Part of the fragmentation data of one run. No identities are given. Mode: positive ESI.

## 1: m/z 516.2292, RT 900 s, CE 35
249.094 (1), 268.063 (5), 369.217 (15), 480.137 (3), 498.226 (100), 501.117 (2)

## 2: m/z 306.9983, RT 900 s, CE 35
130.069 (23), 172.098 (2), 217.080 (3), 219.047 (2), 235.075 (2), 251.085 (2), 260.996 (10), 263.221 (2), 265.917 (100), 271.232 (1), 279.034 (2), 279.968 (2), 288.132 (3), 289.095 (13)

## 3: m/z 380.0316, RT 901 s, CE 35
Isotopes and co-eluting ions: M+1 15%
309.965 (3), 311.872 (100)

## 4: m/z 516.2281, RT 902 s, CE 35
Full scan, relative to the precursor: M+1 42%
268.076 (5), 369.075 (15), 480.122 (2), 498.222 (100), 500.998 (3)

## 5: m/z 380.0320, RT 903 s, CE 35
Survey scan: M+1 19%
311.911 (100), 333.969 (1)

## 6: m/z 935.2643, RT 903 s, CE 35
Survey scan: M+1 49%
287.044 (16), 449.157 (45), 490.894 (16), 530.560 (17), 611.064 (100), 652.817 (25), 772.951 (17), 802.660 (15), 838.437 (13), 867.418 (17), 871.388 (32), 902.519 (19), 916.010 (16), 917.375 (15)

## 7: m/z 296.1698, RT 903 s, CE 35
120.122 (12), 121.145 (21), 148.133 (29), 149.153 (20), 222.210 (19), 223.116 (18), 250.145 (86), 252.270 (12), 254.988 (27), 268.157 (10), 278.045 (100), 281.150 (11), 287.051 (46), 288.034 (19)

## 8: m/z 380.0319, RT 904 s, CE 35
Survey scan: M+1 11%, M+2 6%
310.135 (5), 311.175 (18), 311.980 (100), 334.017 (1)

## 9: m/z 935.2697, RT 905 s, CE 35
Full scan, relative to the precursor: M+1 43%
287.020 (28), 289.317 (15), 449.163 (31), 609.625 (19), 610.985 (100), 627.124 (48), 772.852 (77), 775.295 (18), 832.214 (56), 837.532 (32), 838.583 (15), 846.615 (42), 868.548 (30), 875.760 (39)

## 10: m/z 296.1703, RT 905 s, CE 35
148.136 (17), 149.129 (12), 188.027 (9), 222.115 (14), 223.162 (20), 250.027 (100), 251.053 (14), 254.942 (38), 268.105 (13), 272.913 (10), 277.960 (51), 279.022 (10), 287.074 (50), 288.049 (14)

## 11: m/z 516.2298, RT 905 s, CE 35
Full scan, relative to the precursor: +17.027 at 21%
268.143 (4), 369.081 (14), 480.088 (3), 498.164 (100), 501.084 (3)

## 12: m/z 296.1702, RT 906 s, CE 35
188.121 (12), 206.203 (13), 222.024 (22), 223.085 (47), 250.099 (100), 251.105 (12), 252.092 (18), 254.312 (11), 255.087 (52), 268.028 (21), 277.987 (56), 280.102 (17), 287.161 (61), 288.049 (21)

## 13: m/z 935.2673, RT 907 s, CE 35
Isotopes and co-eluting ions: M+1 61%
287.182 (13), 348.352 (6), 449.298 (8), 499.504 (15), 569.307 (9), 570.414 (12), 610.935 (100), 694.617 (39), 729.069 (22), 737.536 (7), 753.172 (8), 772.784 (46), 796.489 (7), 838.505 (56)

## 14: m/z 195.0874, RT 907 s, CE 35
133.068 (3), 138.150 (100), 151.134 (1), 154.028 (3), 163.115 (1), 165.076 (4), 174.204 (2), 177.122 (9)

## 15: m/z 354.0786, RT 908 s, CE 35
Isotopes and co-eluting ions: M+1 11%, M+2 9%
130.026 (3), 177.017 (8), 207.973 (11), 224.994 (100), 279.020 (10), 336.053 (3)

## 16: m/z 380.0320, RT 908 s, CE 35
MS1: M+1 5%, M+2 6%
310.173 (1), 311.928 (100), 334.081 (1)

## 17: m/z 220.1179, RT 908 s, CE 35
90.107 (39), 116.154 (4), 174.140 (3), 184.173 (26), 202.129 (100)

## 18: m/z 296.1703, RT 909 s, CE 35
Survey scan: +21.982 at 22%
148.064 (18), 188.081 (28), 221.970 (34), 223.000 (18), 236.080 (17), 250.095 (98), 252.170 (18), 254.972 (34), 257.868 (19), 268.873 (18), 272.759 (25), 278.022 (100), 279.964 (18), 287.256 (58)

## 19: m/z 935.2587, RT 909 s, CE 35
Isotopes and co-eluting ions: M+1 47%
287.241 (15), 352.220 (18), 449.014 (30), 491.172 (11), 611.048 (100), 627.113 (18), 773.145 (29), 775.320 (15), 838.780 (10), 844.309 (10), 854.110 (10), 882.612 (21), 902.938 (29), 917.270 (23)

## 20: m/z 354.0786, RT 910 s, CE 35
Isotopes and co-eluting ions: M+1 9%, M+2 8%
130.133 (2), 177.076 (7), 207.993 (13), 225.037 (100), 279.111 (9), 336.041 (1)

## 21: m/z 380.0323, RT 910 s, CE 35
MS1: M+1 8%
310.171 (4), 311.243 (15), 311.967 (100), 334.143 (1)

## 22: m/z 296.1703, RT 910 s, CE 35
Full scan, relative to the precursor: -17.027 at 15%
222.120 (32), 223.100 (13), 240.026 (14), 250.307 (13), 251.188 (15), 252.058 (27), 254.793 (12), 258.229 (11), 263.800 (20), 269.051 (14), 271.844 (10), 278.013 (100), 279.092 (26), 287.748 (67)

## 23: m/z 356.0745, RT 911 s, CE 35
130.129 (5), 177.185 (7), 178.200 (2), 179.072 (4), 207.961 (5), 208.939 (5), 210.022 (12), 225.010 (39), 226.108 (53), 227.097 (100), 279.024 (2), 279.978 (7), 280.999 (14), 338.160 (3)

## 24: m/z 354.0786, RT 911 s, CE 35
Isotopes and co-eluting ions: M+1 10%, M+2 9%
130.099 (3), 177.045 (7), 207.970 (11), 224.997 (100), 279.099 (11), 336.152 (2)

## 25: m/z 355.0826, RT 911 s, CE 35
122.006 (1), 130.102 (4), 131.108 (2), 177.035 (9), 178.144 (5), 207.976 (12), 209.040 (9), 225.063 (100), 226.035 (85), 261.984 (1), 267.116 (1), 279.020 (6), 280.011 (12), 337.145 (3)

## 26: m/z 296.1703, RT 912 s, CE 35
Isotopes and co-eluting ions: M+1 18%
218.132 (12), 221.926 (38), 224.237 (33), 250.053 (26), 252.086 (33), 254.880 (35), 258.946 (36), 265.002 (12), 265.995 (11), 268.041 (18), 277.963 (100), 279.933 (13), 280.956 (12), 287.826 (13)

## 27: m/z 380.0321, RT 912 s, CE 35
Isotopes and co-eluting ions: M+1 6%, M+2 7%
311.894 (100), 334.006 (3)

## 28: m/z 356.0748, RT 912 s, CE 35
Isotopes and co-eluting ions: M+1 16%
130.037 (4), 177.077 (6), 178.102 (2), 179.153 (4), 208.022 (3), 208.999 (4), 210.045 (12), 225.067 (29), 226.134 (43), 226.993 (100), 263.106 (1), 280.006 (4), 281.008 (13), 338.151 (3)

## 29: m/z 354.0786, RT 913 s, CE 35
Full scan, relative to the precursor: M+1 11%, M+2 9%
122.043 (1), 130.148 (3), 177.062 (7), 208.035 (12), 225.032 (100), 261.115 (1), 279.069 (10), 336.137 (2)

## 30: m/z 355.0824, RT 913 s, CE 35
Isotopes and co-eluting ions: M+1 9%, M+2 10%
122.049 (1), 177.044 (11), 178.098 (6), 207.940 (13), 208.941 (10), 225.009 (100), 226.059 (93), 262.058 (2), 279.053 (7), 279.984 (14), 337.113 (4)

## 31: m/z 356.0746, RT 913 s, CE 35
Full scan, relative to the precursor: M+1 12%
130.084 (4), 177.040 (7), 178.080 (2), 179.154 (4), 207.910 (4), 209.035 (6), 209.953 (12), 225.057 (35), 226.099 (51), 227.009 (100), 279.041 (2), 280.090 (5), 281.116 (11), 338.026 (2)

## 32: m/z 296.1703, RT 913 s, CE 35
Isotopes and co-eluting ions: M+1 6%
116.968 (14), 222.068 (34), 223.091 (13), 224.028 (12), 250.157 (46), 252.074 (32), 255.107 (35), 268.120 (35), 269.170 (27), 277.930 (100), 279.024 (26), 280.243 (22), 280.947 (11), 282.098 (12)

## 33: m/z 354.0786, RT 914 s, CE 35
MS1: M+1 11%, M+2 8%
122.062 (1), 130.083 (3), 177.046 (10), 207.968 (13), 225.031 (100), 279.100 (10), 336.099 (1)

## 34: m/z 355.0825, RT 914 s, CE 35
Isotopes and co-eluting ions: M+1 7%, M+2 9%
122.019 (1), 130.094 (3), 131.177 (2), 177.041 (8), 178.038 (6), 207.940 (11), 209.016 (10), 225.065 (100), 226.027 (93), 262.091 (2), 278.987 (6), 280.052 (13), 337.046 (3)

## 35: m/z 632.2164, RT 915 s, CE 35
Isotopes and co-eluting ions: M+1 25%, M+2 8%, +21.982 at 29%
375.257 (8), 407.216 (5), 417.229 (5), 470.021 (10), 476.441 (4), 507.766 (4), 538.061 (6), 552.374 (9), 558.642 (100), 559.302 (9), 560.535 (5), 576.375 (4), 613.459 (8), 614.211 (24)

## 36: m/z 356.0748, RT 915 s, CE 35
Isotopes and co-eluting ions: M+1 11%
130.173 (5), 177.052 (6), 178.075 (2), 179.169 (4), 207.910 (3), 209.102 (5), 209.951 (12), 225.076 (26), 226.118 (35), 227.039 (100), 279.093 (1), 280.153 (4), 281.104 (12), 338.088 (2)

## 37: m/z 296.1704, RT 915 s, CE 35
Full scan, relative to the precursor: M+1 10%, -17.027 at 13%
218.214 (35), 221.829 (18), 223.220 (23), 248.246 (20), 250.047 (62), 250.957 (60), 252.857 (24), 254.868 (34), 268.096 (60), 268.939 (19), 273.295 (19), 277.870 (100), 279.228 (43), 280.118 (20)

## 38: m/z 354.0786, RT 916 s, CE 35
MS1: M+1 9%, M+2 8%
122.072 (1), 130.054 (3), 177.070 (8), 207.961 (13), 224.996 (100), 261.107 (1), 279.033 (9), 336.062 (2)

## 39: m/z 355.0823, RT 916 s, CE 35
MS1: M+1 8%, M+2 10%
130.067 (3), 177.103 (9), 178.104 (3), 207.995 (10), 209.060 (6), 224.992 (100), 226.020 (56), 279.059 (8), 280.040 (7), 336.142 (2), 337.082 (3)

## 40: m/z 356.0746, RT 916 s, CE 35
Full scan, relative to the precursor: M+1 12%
130.121 (4), 177.043 (5), 178.054 (2), 179.103 (4), 207.984 (3), 208.942 (3), 209.938 (13), 225.085 (28), 226.107 (34), 227.067 (100), 278.941 (2), 280.010 (4), 281.075 (11), 338.065 (3)

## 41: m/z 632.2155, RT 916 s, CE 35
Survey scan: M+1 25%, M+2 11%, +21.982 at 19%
407.156 (2), 412.886 (3), 440.136 (3), 500.695 (4), 503.072 (5), 537.794 (2), 556.436 (3), 558.611 (100), 559.436 (18), 567.611 (2), 593.298 (2), 606.203 (4), 613.541 (9), 614.230 (7)

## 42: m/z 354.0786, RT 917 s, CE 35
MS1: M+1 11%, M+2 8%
130.139 (3), 177.041 (8), 207.983 (12), 225.086 (100), 279.035 (10), 336.058 (2)

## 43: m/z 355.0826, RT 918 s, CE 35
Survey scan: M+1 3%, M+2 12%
121.934 (1), 130.086 (4), 131.101 (3), 177.077 (9), 178.023 (6), 207.995 (11), 209.030 (11), 225.061 (100), 226.028 (83), 262.132 (1), 279.033 (6), 280.113 (11), 337.125 (4), 338.192 (2)

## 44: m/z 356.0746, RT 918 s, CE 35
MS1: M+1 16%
177.143 (7), 178.093 (2), 179.081 (5), 208.019 (4), 209.010 (4), 210.041 (12), 225.009 (29), 226.034 (43), 227.014 (100), 279.012 (2), 280.001 (4), 280.993 (11), 337.071 (1), 338.074 (2)

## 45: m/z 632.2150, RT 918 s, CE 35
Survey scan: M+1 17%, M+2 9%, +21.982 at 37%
408.063 (8), 424.947 (12), 462.882 (7), 515.469 (5), 533.660 (5), 538.084 (4), 558.559 (100), 559.539 (19), 565.944 (5), 586.061 (8), 595.968 (7), 611.532 (5), 614.044 (30), 622.554 (8)

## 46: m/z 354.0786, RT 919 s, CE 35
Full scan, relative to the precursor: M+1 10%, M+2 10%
130.129 (3), 177.106 (7), 207.975 (10), 225.040 (100), 279.138 (10), 336.097 (2), 337.152 (1)

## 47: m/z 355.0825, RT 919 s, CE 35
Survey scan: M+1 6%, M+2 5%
122.166 (1), 130.146 (3), 131.168 (2), 177.143 (9), 178.079 (4), 207.972 (11), 209.024 (8), 225.050 (100), 225.995 (65), 262.111 (1), 279.067 (7), 280.013 (10), 336.244 (1), 337.032 (3)

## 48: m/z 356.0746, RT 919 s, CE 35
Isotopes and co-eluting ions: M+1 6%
130.035 (4), 177.056 (7), 178.113 (2), 179.109 (5), 207.921 (4), 208.989 (6), 209.952 (12), 225.062 (40), 226.098 (52), 227.039 (100), 279.045 (2), 280.033 (6), 281.097 (10), 338.056 (4)

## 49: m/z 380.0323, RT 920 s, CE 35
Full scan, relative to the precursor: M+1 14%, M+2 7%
311.885 (100)

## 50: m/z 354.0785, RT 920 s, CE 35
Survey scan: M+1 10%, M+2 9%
130.074 (3), 177.114 (8), 208.017 (12), 224.978 (100), 279.106 (11), 336.110 (2)

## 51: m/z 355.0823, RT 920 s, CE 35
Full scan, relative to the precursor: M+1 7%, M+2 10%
130.142 (4), 131.146 (2), 177.059 (9), 178.140 (4), 207.951 (11), 208.998 (8), 225.044 (100), 226.015 (58), 279.073 (8), 280.022 (9), 336.042 (1), 337.044 (2)

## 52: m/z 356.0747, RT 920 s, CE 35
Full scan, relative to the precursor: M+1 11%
130.119 (5), 177.003 (6), 178.040 (3), 179.170 (4), 207.944 (3), 209.050 (6), 210.020 (12), 225.080 (33), 226.104 (45), 227.019 (100), 279.170 (2), 280.017 (4), 280.989 (11), 338.029 (3)

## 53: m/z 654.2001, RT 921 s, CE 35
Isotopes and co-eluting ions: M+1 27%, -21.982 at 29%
207.090 (13), 225.211 (9), 354.088 (53), 442.127 (20), 492.292 (12), 506.992 (12), 522.791 (11), 548.840 (41), 568.270 (16), 570.513 (22), 607.286 (39), 608.361 (100), 610.511 (9), 635.675 (15)

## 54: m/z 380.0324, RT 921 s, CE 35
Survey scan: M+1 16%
310.036 (1), 311.920 (100)

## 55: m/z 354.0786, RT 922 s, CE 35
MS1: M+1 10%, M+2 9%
130.136 (3), 177.131 (7), 208.055 (11), 224.999 (100), 261.032 (1), 279.095 (12), 336.023 (1)

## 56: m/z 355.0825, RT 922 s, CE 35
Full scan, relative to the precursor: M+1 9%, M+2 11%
130.078 (3), 177.092 (8), 178.107 (5), 207.996 (11), 208.964 (9), 225.017 (100), 226.071 (79), 279.075 (9), 280.104 (11), 337.157 (3)

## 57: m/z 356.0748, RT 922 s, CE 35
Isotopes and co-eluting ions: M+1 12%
130.159 (4), 177.131 (6), 178.112 (2), 179.141 (3), 208.062 (4), 209.078 (4), 210.015 (11), 225.077 (32), 226.115 (40), 227.034 (100), 278.990 (2), 280.106 (5), 281.108 (11), 338.073 (2)

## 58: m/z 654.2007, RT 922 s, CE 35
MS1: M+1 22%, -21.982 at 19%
354.219 (100), 404.905 (11), 410.402 (9), 442.267 (33), 506.993 (11), 555.988 (13), 566.166 (17), 568.048 (13), 600.465 (12), 607.260 (50), 608.220 (58), 622.391 (9), 626.428 (11), 636.108 (34)

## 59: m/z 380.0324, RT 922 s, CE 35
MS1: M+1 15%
311.947 (100)

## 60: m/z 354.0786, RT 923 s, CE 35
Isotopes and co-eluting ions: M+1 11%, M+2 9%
122.079 (1), 130.101 (3), 177.099 (9), 207.910 (12), 225.022 (100), 261.048 (1), 279.112 (9), 336.084 (2)

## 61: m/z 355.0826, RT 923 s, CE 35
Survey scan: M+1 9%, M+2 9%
130.128 (4), 131.127 (1), 177.048 (9), 178.112 (5), 207.985 (13), 209.027 (8), 225.065 (100), 226.111 (77), 279.072 (7), 280.142 (12), 336.094 (1), 337.057 (3)

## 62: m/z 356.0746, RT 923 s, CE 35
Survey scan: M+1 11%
130.130 (4), 177.028 (6), 178.117 (2), 179.150 (5), 207.939 (3), 208.979 (5), 209.924 (12), 225.080 (33), 226.098 (44), 227.020 (100), 279.108 (2), 280.042 (5), 281.031 (12), 338.002 (3)

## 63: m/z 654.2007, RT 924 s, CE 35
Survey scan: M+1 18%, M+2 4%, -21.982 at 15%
310.172 (15), 354.014 (96), 408.175 (17), 558.293 (14), 567.477 (19), 568.120 (40), 586.549 (19), 600.379 (19), 607.367 (66), 608.391 (100), 609.286 (16), 635.395 (47), 636.209 (24), 644.753 (31)

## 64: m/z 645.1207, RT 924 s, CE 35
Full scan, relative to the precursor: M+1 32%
208.062 (4), 225.070 (9), 279.155 (6), 354.037 (100), 360.013 (2), 395.287 (2), 436.259 (5), 512.034 (5), 559.005 (5), 606.678 (3), 622.488 (2), 626.218 (4), 627.282 (7), 628.250 (5)

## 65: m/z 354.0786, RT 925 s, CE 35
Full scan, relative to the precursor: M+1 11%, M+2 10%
122.011 (2), 130.140 (4), 177.126 (8), 208.020 (11), 224.987 (100), 279.079 (11), 336.167 (2)

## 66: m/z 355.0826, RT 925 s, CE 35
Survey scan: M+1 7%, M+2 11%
122.029 (1), 130.122 (4), 131.121 (1), 177.034 (9), 178.000 (5), 207.981 (13), 208.995 (8), 224.998 (100), 226.009 (66), 262.113 (1), 278.989 (9), 280.028 (9), 337.095 (2)

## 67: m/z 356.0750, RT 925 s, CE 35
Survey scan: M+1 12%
130.075 (4), 177.118 (6), 178.021 (2), 179.055 (4), 207.929 (3), 209.092 (4), 209.944 (11), 225.034 (19), 226.012 (24), 227.051 (100), 263.038 (1), 280.044 (3), 281.116 (11), 338.113 (2)

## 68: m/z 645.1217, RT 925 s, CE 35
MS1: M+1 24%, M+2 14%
208.113 (2), 225.033 (8), 243.010 (2), 354.050 (100), 357.346 (2), 387.360 (2), 436.353 (4), 483.252 (2), 512.331 (4), 599.008 (4), 609.306 (2), 626.479 (4), 627.319 (9), 628.377 (4)

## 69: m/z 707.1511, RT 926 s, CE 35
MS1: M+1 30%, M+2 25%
207.879 (2), 225.081 (12), 279.099 (3), 354.018 (100), 406.947 (5), 408.117 (2), 568.958 (5), 674.395 (1), 689.126 (1)

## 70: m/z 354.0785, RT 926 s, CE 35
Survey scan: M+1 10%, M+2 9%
130.022 (4), 177.136 (7), 208.065 (11), 224.962 (100), 279.015 (11), 335.987 (2)

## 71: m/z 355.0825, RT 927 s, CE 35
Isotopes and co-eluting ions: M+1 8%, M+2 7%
121.988 (1), 131.154 (2), 177.022 (9), 178.017 (6), 207.985 (12), 208.951 (11), 224.996 (88), 226.015 (100), 279.037 (5), 280.125 (16), 337.103 (3)

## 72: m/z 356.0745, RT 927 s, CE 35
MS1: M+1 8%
130.056 (4), 177.006 (6), 178.087 (1), 179.130 (4), 208.015 (3), 209.049 (4), 209.880 (13), 225.105 (25), 226.149 (33), 227.060 (100), 279.089 (1), 280.175 (4), 281.117 (12), 338.058 (3)

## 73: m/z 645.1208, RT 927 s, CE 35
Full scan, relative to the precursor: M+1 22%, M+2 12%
225.172 (13), 336.802 (8), 342.955 (6), 354.078 (100), 387.662 (6), 401.168 (7), 436.289 (6), 465.195 (6), 512.318 (9), 532.099 (7), 559.167 (6), 626.329 (10), 627.301 (36), 628.289 (11)

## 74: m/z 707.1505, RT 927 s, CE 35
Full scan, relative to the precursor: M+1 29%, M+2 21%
225.165 (7), 278.950 (2), 334.361 (1), 354.097 (100), 407.009 (5), 408.105 (2), 409.031 (1), 492.212 (2), 545.196 (2), 554.809 (1), 573.282 (2), 620.971 (2), 689.017 (3)

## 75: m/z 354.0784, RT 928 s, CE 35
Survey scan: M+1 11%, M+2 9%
130.132 (3), 177.045 (8), 207.871 (11), 225.033 (100), 279.053 (10), 336.016 (2), 337.042 (1)

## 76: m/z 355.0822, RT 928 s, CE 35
130.132 (4), 177.142 (10), 178.151 (5), 207.916 (12), 208.912 (12), 225.009 (93), 225.992 (100), 262.069 (1), 279.093 (7), 280.080 (13), 337.142 (3), 338.151 (1)

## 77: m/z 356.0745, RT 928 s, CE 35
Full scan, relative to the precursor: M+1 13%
130.103 (5), 176.990 (6), 178.026 (2), 179.146 (4), 207.928 (4), 209.010 (4), 209.965 (11), 225.068 (34), 226.092 (40), 227.034 (100), 280.076 (5), 281.119 (12), 337.155 (2), 338.017 (2)

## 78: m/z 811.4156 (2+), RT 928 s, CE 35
665.799 (14), 666.522 (15), 680.110 (85), 681.043 (14), 722.630 (24), 736.353 (100), 737.045 (95), 788.164 (35), 793.232 (16), 801.741 (11), 1065.495 (14), 1164.533 (30), 1165.612 (20), 1221.486 (12)

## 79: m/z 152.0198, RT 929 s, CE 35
88.116 (71), 106.108 (12), 108.073 (12), 109.130 (11), 110.116 (5), 110.976 (30), 120.093 (11), 124.095 (34), 131.035 (100), 134.050 (38), 135.038 (16), 136.013 (22), 138.143 (7), 140.044 (72)

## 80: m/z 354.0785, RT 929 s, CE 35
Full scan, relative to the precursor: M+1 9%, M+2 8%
130.067 (4), 177.149 (7), 207.941 (11), 224.962 (100), 279.012 (10), 336.045 (2)

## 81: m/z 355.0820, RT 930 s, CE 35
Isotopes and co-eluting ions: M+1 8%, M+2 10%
122.112 (1), 130.080 (3), 131.167 (2), 177.071 (7), 178.133 (4), 207.902 (11), 209.049 (7), 225.056 (100), 226.041 (63), 267.076 (1), 279.086 (8), 280.108 (10), 336.251 (1), 337.101 (2)

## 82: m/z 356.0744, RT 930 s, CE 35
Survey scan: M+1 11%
130.068 (5), 177.040 (7), 178.070 (3), 179.151 (4), 207.911 (6), 208.941 (8), 209.937 (13), 225.069 (49), 226.105 (68), 227.061 (100), 280.014 (7), 281.018 (11), 337.038 (2), 338.010 (3)

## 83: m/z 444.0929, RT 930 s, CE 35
211.070 (2), 251.170 (62), 314.965 (100), 369.024 (7), 380.106 (71), 426.107 (3)

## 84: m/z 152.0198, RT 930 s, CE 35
88.016 (28), 96.114 (4), 106.072 (4), 107.143 (13), 108.067 (5), 111.053 (12), 119.914 (8), 124.009 (15), 129.111 (2), 130.965 (100), 134.135 (13), 135.102 (5), 136.114 (14), 139.848 (50)

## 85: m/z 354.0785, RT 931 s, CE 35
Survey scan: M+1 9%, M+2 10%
130.122 (3), 177.139 (7), 207.956 (11), 224.974 (100), 279.061 (10), 336.066 (2)

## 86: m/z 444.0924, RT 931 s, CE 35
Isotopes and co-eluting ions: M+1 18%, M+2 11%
211.116 (2), 251.160 (59), 314.965 (100), 369.086 (7), 370.123 (1), 380.081 (60), 426.080 (4)

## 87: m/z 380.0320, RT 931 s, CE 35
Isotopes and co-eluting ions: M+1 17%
310.176 (2), 311.879 (100)

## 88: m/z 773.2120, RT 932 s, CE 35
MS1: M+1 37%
287.016 (15), 449.160 (24), 593.211 (1), 611.037 (100), 711.399 (1), 751.456 (1), 754.691 (2)

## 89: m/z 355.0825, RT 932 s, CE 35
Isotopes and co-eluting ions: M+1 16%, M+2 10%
130.105 (3), 177.036 (7), 178.149 (6), 208.031 (11), 208.952 (11), 224.991 (78), 225.968 (100), 267.078 (4), 279.060 (4), 280.060 (13), 337.012 (4), 338.168 (1)

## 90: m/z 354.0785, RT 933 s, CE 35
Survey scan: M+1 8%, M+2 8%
130.083 (3), 177.049 (7), 208.100 (10), 224.993 (100), 279.004 (11), 336.047 (1)

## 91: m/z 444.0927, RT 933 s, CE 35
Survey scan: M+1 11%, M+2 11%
211.068 (3), 231.244 (1), 251.073 (67), 314.946 (100), 369.013 (7), 380.010 (67), 426.008 (4)

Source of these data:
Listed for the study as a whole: Allium tuberosum, Allium fistulosum x Allium tuberosum, Allium fistulosum, blank sample
Instrument: LTQ-FT (Thermo Fisher Scientific)
This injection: organism: Allium fistulosum x Allium tuberosum; cultivar: Nakamidori; tissue: leaf
Study: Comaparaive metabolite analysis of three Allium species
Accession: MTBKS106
